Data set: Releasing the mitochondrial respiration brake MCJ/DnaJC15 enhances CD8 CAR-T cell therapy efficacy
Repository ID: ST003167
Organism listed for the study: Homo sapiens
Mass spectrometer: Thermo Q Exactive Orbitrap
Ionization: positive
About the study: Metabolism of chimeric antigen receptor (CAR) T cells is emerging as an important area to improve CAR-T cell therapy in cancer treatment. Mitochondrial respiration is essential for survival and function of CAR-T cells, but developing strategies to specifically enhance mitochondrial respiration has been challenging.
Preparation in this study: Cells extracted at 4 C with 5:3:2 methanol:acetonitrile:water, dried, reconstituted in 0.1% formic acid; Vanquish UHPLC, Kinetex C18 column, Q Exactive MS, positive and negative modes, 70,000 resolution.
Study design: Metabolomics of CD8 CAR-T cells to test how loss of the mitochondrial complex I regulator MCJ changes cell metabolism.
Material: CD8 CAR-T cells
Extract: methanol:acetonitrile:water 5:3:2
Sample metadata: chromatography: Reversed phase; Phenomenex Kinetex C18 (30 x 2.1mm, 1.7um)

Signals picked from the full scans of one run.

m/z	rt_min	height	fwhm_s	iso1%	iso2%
892.674	0.17	2.0e5	1	-	-
446.670	0.17	1.9e5	2	-	-
570.640	0.17	1.8e5	1	-	-
462.936	0.17	1.7e5	1	-	-
494.919	0.17	1.3e5	2	-	-
598.661	0.17	2.3e5	2	-	-
540.702	0.17	2.2e5	2	-	-
538.705	0.17	1.8e5	2	-	-
580.116	0.17	1.8e5	2	-	-
217.105	0.17	1.7e5	2	-	-
476.962	0.17	1.7e5	2	-	-
365.105	0.17	1.7e5	3	-	-
435.200	0.17	1.6e5	2	-	-
463.133	0.17	1.3e5	2	-	-
663.313	0.17	1.1e5	2	-	-
200.907	0.18	2.1e5	2	-	-
580.898	0.18	2.0e5	1	-	-
145.108	0.18	2.0e5	1	-	-
715.303	0.18	2.1e5	2	-	-
380.970	0.18	1.9e5	1	-	-
152.037	0.18	1.7e5	2	-	-
88.076	0.18	1.7e5	30	-	-
145.134	0.18	1.3e5	5	-	-
385.211	0.19	1.8e5	1	-	-
242.099	0.19	1.5e5	2	-	-
350.984	0.19	1.5e5	2	-	-
219.111	0.19	1.4e5	2	-	-
577.001	0.19	1.4e5	1	-	-
652.902	0.19	1.4e5	1	-	-
278.880	0.19	1.2e5	2	-	-
414.803	0.19	1.1e5	2	-	-
140.011	0.20	2.2e5	5	-	-
532.943	0.20	1.9e5	1	-	-
241.031	0.20	1.5e5	3	-	-
145.049	0.20	1.5e5	2	-	-
298.180	0.20	1.5e5	2	-	-
375.030	0.20	1.4e5	2	-	-
512.780	0.20	1.3e5	2	-	-
458.861	0.20	1.3e5	2	-	-
261.037	0.20	1.1e5	2	-	-
556.838	0.20	8.2e4	1	-	-
261.185	0.20	7.9e4	4	-	-
267.108	0.20	5.8e4	2	-	-
347.094	0.20	5.5e4	1	-	-
376.848	0.20	5.2e4	4	-	-
144.982	0.21	1.5e5	1	-	-
347.156	0.21	1.5e5	2	-	-
490.798	0.21	1.3e5	3	-	-
174.087	0.21	1.3e5	2	-	-
436.879	0.21	9.2e4	2	-	-
97.028	0.21	7.3e4	2	-	-
338.050	0.21	6.9e4	3	-	-
340.047	0.21	5.6e4	3	-	-
283.263	0.21	5.6e4	4	-	-
177.043	0.21	4.8e4	2	-	-
448.050	0.21	4.7e4	2	-	-
242.076	0.21	4.1e4	1	-	-
267.127	0.21	1.6e5	2	-	-
146.027	0.21	6.4e4	3	-	-
290.873	0.21	6.4e4	3	-	-
460.837	0.21	6.2e4	3	-	-
354.915	0.21	5.9e4	13	-	-
160.060	0.21	5.9e4	2	-	-
446.053	0.21	5.8e4	3	-	-
641.331	0.21	4.9e4	2	-	-
192.032	0.22	2.2e5	2	-	-
218.943	0.22	1.9e5	2	-	-
189.123	0.22	1.8e5	1	-	-
411.865	0.22	1.7e5	4	-	-
269.982	0.22	1.6e5	1	-	-
467.808	0.22	1.6e5	3	-	-
148.097	0.22	1.5e5	2	-	-
196.961	0.22	1.4e5	3	-	-
438.854	0.22	1.4e5	4	-	-
389.941	0.22	1.2e5	1	-	-
452.843	0.22	1.2e5	4	-	-
156.102	0.22	1.1e5	1	-	-
489.790	0.22	9.1e4	3	-	-
140.068	0.22	8.1e4	2	-	-
311.117	0.22	8.0e4	2	-	-
350.895	0.22	8.0e4	3	-	-
346.010	0.22	7.8e4	7	-	-
224.128	0.22	7.7e4	3	-	-
141.066	0.22	6.9e4	4	-	-
191.935	0.22	5.6e4	17	-	-
350.860	0.22	4.3e4	3	-	-
294.905	0.22	3.4e4	6	-	-
266.895	0.22	3.2e4	2	-	-
445.826	0.22	2.2e5	3	-	-
189.087	0.22	2.2e5	1	-	-
416.872	0.22	2.1e5	3	-	-
430.861	0.22	2.0e5	3	-	-
332.885	0.22	1.9e5	4	-	-
446.834	0.22	1.9e5	3	-	-
136.062	0.22	1.7e5	20	-	-
128.071	0.22	1.6e5	8	-	-
252.918	0.22	1.5e5	4	-	-
468.816	0.22	1.5e5	3	-	-
354.867	0.22	1.4e5	4	-	-
414.884	0.22	9.5e4	2	-	-
238.443	0.22	8.2e4	2	-	-
124.039	0.22	7.9e4	21	-	-
172.952	0.22	7.1e4	4	-	-
289.911	0.22	6.9e4	4	-	-
176.092	0.22	6.2e4	3	-	-
474.825	0.22	5.7e4	4	-	-
436.865	0.22	5.6e4	3	-	-
188.880	0.22	5.5e4	4	-	-
94.065	0.22	4.4e4	18	-	-
385.823	0.22	3.8e4	3	-	-
188.925	0.22	3.7e4	3	-	-
361.865	0.22	3.5e4	2	-	-
436.831	0.22	2.9e4	2	-	-
172.040	0.23	2.2e5	1	-	-
301.954	0.23	2.1e5	1	-	-
219.097	0.23	1.3e5	1	-	-
383.826	0.23	1.0e5	3	-	-
373.911	0.23	9.9e4	7	-	-
419.177	0.23	9.6e4	1	-	-
713.313	0.23	8.6e4	1	-	-
206.891	0.23	8.1e4	4	-	-
154.942	0.23	7.5e4	7	-	-
346.862	0.23	6.5e4	3	-	-
274.900	0.23	5.9e4	4	-	-
356.865	0.23	4.9e4	2	-	-
342.044	0.23	4.5e4	2	-	-
234.908	0.23	4.0e4	8	-	-
171.101	0.23	3.5e4	5	-	-
170.914	0.23	3.4e4	2	-	-
127.075	0.23	3.1e4	3	-	-
713.066	0.23	8.1e4	3	-	-
336.906	0.23	6.9e4	4	-	-
256.940	0.23	6.1e4	2	-	-
210.061	0.23	6.1e4	1	-	-
159.113	0.23	5.4e4	21	-	-
131.082	0.23	5.0e4	3	-	-
90.091	0.23	4.2e4	19	-	-
149.029	0.23	3.7e4	3	-	-
208.888	0.23	3.2e4	2	-	-
193.122	0.23	2.9e4	2	-	-
401.905	0.24	2.1e5	1	-	-
171.077	0.24	2.1e5	2	-	-
294.101	0.24	1.8e5	3	-	-
271.990	0.24	1.5e5	1	-	-
134.060	0.24	1.5e5	1	-	-
138.055	0.24	8.1e4	2	-	-
336.053	0.24	3.5e4	2	-	-
239.935	0.24	3.3e4	3	-	-
280.962	0.24	2.5e4	2	-	-
238.071	0.25	1.8e5	1	-	-
241.154	0.25	1.7e5	1	-	-
322.972	0.25	1.4e5	1	-	-
420.949	0.25	8.5e4	2	-	-
114.055	0.25	7.3e4	4	-	-
107.060	0.25	6.3e4	3	-	-
307.000	0.25	6.2e4	1	-	-
334.918	0.25	3.7e4	5	-	-
344.134	0.25	2.2e5	1	-	-
320.134	0.25	8.3e4	2	-	-
113.071	0.25	6.1e4	21	-	-
140.082	0.25	3.1e4	2	-	-
127.112	0.25	3.0e4	5	-	-
268.104	0.26	1.6e5	1	-	-
403.232	0.26	1.2e5	2	-	-
158.081	0.26	1.0e5	2	-	-
194.118	0.26	2.2e5	4	-	-
174.124	0.26	1.6e5	1	-	-
170.092	0.26	1.5e5	1	-	-
262.038	0.26	9.2e4	1	-	-
115.075	0.26	8.5e4	2	-	-
133.099	0.27	2.2e5	1	-	-
325.024	0.27	2.2e5	2	-	-
399.120	0.27	1.7e5	1	-	-
309.052	0.27	1.4e5	2	-	-
232.026	0.27	1.4e5	1	-	-
305.980	0.27	1.4e5	1	-	-
216.054	0.27	1.3e5	1	-	-
268.025	0.27	1.3e5	1	-	-
176.066	0.27	1.2e5	1	-	-
286.036	0.27	1.1e5	1	-	-
317.115	0.27	1.0e5	1	-	-
87.093	0.27	9.3e4	1	-	-
223.994	0.27	9.1e4	1	-	-
463.979	0.27	8.9e4	1	-	-
258.133	0.27	8.4e4	1	-	-
265.021	0.27	7.9e4	2	-	-
174.113	0.27	7.7e4	3	-	-
350.025	0.27	7.7e4	1	-	-
217.082	0.27	7.5e4	2	-	-
410.253	0.27	6.9e4	1	-	-
341.957	0.27	6.5e4	1	-	-
370.200	0.27	6.0e4	1	-	-
449.990	0.27	5.8e4	1	-	-
282.003	0.27	5.5e4	2	-	-
173.128	0.27	5.3e4	3	-	-
379.979	0.27	5.3e4	1	-	-
252.061	0.27	5.2e4	1	-	-
347.006	0.27	5.2e4	1	-	-
273.053	0.27	5.0e4	1	-	-
136.931	0.27	4.9e4	16	-	-
230.139	0.27	4.9e4	2	-	-
279.956	0.27	4.1e4	3	-	-
128.107	0.27	3.8e4	18	-	-
354.079	0.27	2.1e5	1	-	-
229.155	0.27	1.7e5	2	-	-
388.177	0.27	9.5e4	2	42	-
257.081	0.27	9.3e4	2	-	-
146.081	0.28	1.8e5	19	-	-
153.041	0.28	1.1e5	2	-	-
356.865	0.28	2.9e4	2	-	-
168.066	0.29	5.5e4	2	-	-
378.191	0.29	3.7e4	3	-	-
181.979	0.29	3.3e4	14	-	-
193.122	0.29	3.2e4	14	-	-
239.093	0.29	2.9e4	2	-	-
162.076	0.29	2.9e4	2	-	-
346.862	0.29	2.5e4	2	-	-
195.968	0.29	2.1e5	12	-	-
275.934	0.29	2.0e5	12	-	-
271.074	0.29	1.6e5	2	-	-
223.064	0.29	1.5e5	21	-	-
121.028	0.29	1.5e5	24	-	-
200.092	0.29	1.3e5	3	-	-
231.904	0.29	1.3e5	12	-	-
223.097	0.29	1.2e5	23	-	-
144.066	0.29	9.8e4	3	-	-
122.096	0.29	8.2e4	2	-	-
192.051	0.29	7.1e4	2	-	-
237.955	0.29	6.1e4	15	-	-
293.945	0.29	5.8e4	2	-	-
210.113	0.29	5.4e4	3	-	-
179.991	0.29	4.8e4	13	-	-
300.984	0.29	4.4e4	10	-	-
277.967	0.29	4.3e4	9	-	-
121.966	0.29	3.9e4	7	-	-
144.138	0.29	3.8e4	20	-	-
293.907	0.29	3.7e4	5	-	-
256.940	0.29	3.7e4	6	-	-
304.915	0.29	3.4e4	6	-	-
178.123	0.29	3.4e4	16	-	-
238.952	0.29	3.4e4	14	-	-
330.821	0.29	2.9e4	8	-	-
488.321	0.29	2.4e4	2	-	-
270.933	0.30	2.1e5	9	-	-
149.940	0.30	1.6e5	17	-	-
111.055	0.30	9.1e4	28	-	-
316.961	0.30	8.7e4	11	-	-
272.930	0.30	5.8e4	9	-	-
104.071	0.30	4.6e4	19	-	-
154.086	0.30	3.3e4	14	-	-
357.934	0.30	3.0e4	6	-	-
133.968	0.30	2.2e4	3	-	-
186.112	0.31	1.0e5	2	-	-
534.327	0.31	3.7e4	4	-	-
199.133	0.31	3.6e4	19	-	-
172.170	0.31	3.3e4	16	-	-
125.096	0.31	3.1e4	17	-	-
225.043	0.31	2.9e4	13	-	-
208.133	0.31	2.6e4	4	-	-
279.097	0.31	1.8e5	1	-	-
359.009	0.31	1.5e5	1	-	-
95.049	0.31	1.3e5	1	-	-
209.092	0.31	1.3e5	2	-	-
93.070	0.31	1.0e5	1	-	-
146.060	0.31	9.9e4	2	-	-
173.071	0.31	8.2e4	2	-	-
148.076	0.31	7.2e4	2	-	-
174.055	0.31	6.6e4	1	-	-
162.091	0.31	4.5e4	2	-	-
164.107	0.31	3.1e4	14	-	-
227.164	0.31	2.8e4	14	-	-
362.826	0.31	2.7e4	6	-	-
192.102	0.31	2.5e4	13	-	-
297.009	0.32	2.0e5	1	-	-
227.103	0.32	1.9e5	1	-	-
133.086	0.32	1.9e5	2	-	-
89.060	0.32	1.3e5	2	-	-
158.060	0.32	1.1e5	1	-	-
234.061	0.32	6.9e4	1	-	-
130.065	0.32	4.5e4	3	-	-
551.218	0.32	2.8e4	14	-	-
97.076	0.32	2.6e4	3	-	-
177.958	0.32	2.0e5	18	-	-
231.084	0.32	8.8e4	1	-	-
174.149	0.32	7.3e4	2	-	-
331.025	0.32	6.4e4	1	-	-
412.175	0.32	6.2e4	2	-	-
142.086	0.32	6.0e4	5	-	-
156.102	0.32	4.9e4	3	-	-
124.076	0.32	4.4e4	20	-	-
259.957	0.32	4.4e4	14	-	-
140.071	0.32	4.0e4	9	-	-
98.060	0.32	3.6e4	19	-	-
152.071	0.33	1.4e5	2	-	-
90.055	0.33	1.2e5	2	-	-
110.060	0.33	9.4e4	28	-	-
133.927	0.33	7.8e4	19	-	-
568.312	0.33	5.5e4	2	-	-
130.123	0.33	3.2e4	15	-	-
468.816	0.33	2.3e4	3	-	-
131.930	0.33	2.2e5	16	-	-
173.129	0.33	4.3e4	2	-	-
244.896	0.33	2.2e4	3	-	-
203.082	0.34	8.9e4	2	-	-
157.076	0.34	8.1e4	3	-	-
251.888	0.34	6.5e4	16	-	-
175.087	0.34	5.8e4	3	-	-
221.092	0.34	5.8e4	3	-	-
151.937	0.34	5.2e4	17	-	-
201.102	0.34	3.8e4	2	-	-
115.957	0.34	3.7e4	7	-	-
158.981	0.34	3.2e4	8	-	-
143.070	0.34	2.9e4	9	-	-
123.092	0.34	2.3e4	4	-	-
247.965	0.34	2.3e4	4	-	-
253.886	0.34	2.2e4	3	-	-
196.933	0.34	2.1e4	2	-	-
174.995	0.34	1.9e4	3	-	-
245.092	0.35	1.6e5	2	-	-
203.007	0.35	1.6e5	16	12	-
146.980	0.35	1.5e5	7	-	-
179.092	0.35	1.3e5	1	-	-
201.073	0.35	1.0e5	1	-	-
232.961	0.35	1.0e5	16	-	-
156.984	0.35	8.3e4	9	-	-
236.957	0.35	7.6e4	16	-	-
198.011	0.35	5.3e4	9	-	-
360.829	0.35	3.6e4	9	-	-
147.055	0.35	2.4e4	3	-	-
275.960	0.35	2.3e4	12	-	-
174.957	0.35	2.2e4	6	-	-
227.985	0.35	2.2e4	4	-	-
237.185	0.35	2.1e4	4	-	-
126.091	0.35	1.9e4	4	-	-
258.170	0.35	1.5e5	1	-	-
171.102	0.35	4.9e4	6	-	-
112.062	0.35	3.0e4	12	-	-
167.071	0.35	2.4e4	11	-	-
215.125	0.35	2.0e4	3	-	-
200.008	0.35	2.0e4	3	-	-
485.358	0.36	1.0e5	3	-	-
96.044	0.36	7.7e4	20	-	-
260.011	0.36	7.4e4	15	-	-
149.029	0.36	3.8e4	4	-	-
264.990	0.37	6.4e4	15	-	-
149.018	0.37	3.3e4	2	-	-
219.988	0.37	2.8e4	12	-	-
230.962	0.37	2.0e4	2	-	-
170.961	0.37	7.3e4	16	-	-
149.017	0.37	4.3e4	10	-	-
206.190	0.37	2.0e4	2	-	-
189.959	0.38	4.0e4	13	-	-
223.963	0.38	3.7e4	17	-	-
122.547	0.38	2.4e4	3	-	-
173.957	0.38	2.1e4	5	-	-
439.676	0.39	8.6e4	1	-	-
221.170	0.39	3.1e4	1	-	-
182.033	0.39	2.4e4	7	-	-
299.915	0.39	3.9e4	14	-	-
162.076	0.39	2.4e4	11	-	-
127.112	0.39	2.1e4	10	-	-
398.993	0.39	1.9e4	3	-	-
305.022	0.40	1.9e5	1	-	-
142.065	0.40	1.6e5	1	-	-
160.076	0.40	1.6e5	1	-	-
115.054	0.40	1.4e5	1	-	-
130.065	0.40	1.2e5	1	-	-
289.049	0.40	1.1e5	1	-	-
454.970	0.40	1.1e5	1	-	-
341.021	0.40	9.9e4	1	-	-
91.054	0.40	5.6e4	2	-	-
140.002	0.40	4.7e4	15	-	-
404.236	0.40	3.6e4	9	-	-
269.247	0.40	2.0e4	10	-	-
177.127	0.40	1.8e4	7	-	-
127.039	0.40	1.6e5	2	-	-
357.088	0.40	1.3e5	1	-	-
228.899	0.40	4.9e4	12	-	-
207.986	0.40	4.1e4	14	-	-
111.519	0.40	3.0e4	11	-	-
141.007	0.40	2.6e4	7	-	-
275.983	0.40	2.5e4	10	-	-
144.957	0.40	2.2e4	6	-	-
156.991	0.40	1.9e4	7	-	-
252.943	0.41	8.7e4	16	-	-
201.985	0.41	5.3e4	18	-	-
219.948	0.41	4.8e4	14	-	-
173.960	0.41	4.3e4	15	-	-
269.925	0.41	4.2e4	10	-	-
167.034	0.41	4.2e4	19	-	-
89.507	0.41	2.8e4	4	-	-
126.972	0.41	2.6e4	11	-	-
164.071	0.41	2.5e4	9	-	-
196.933	0.41	2.2e4	5	-	-
271.227	0.41	2.1e4	14	-	-
101.071	0.41	1.9e4	5	-	-
214.987	0.42	5.7e4	16	-	-
236.995	0.42	5.3e4	13	-	-
242.964	0.42	5.2e4	15	-	-
241.216	0.42	4.9e4	20	-	-
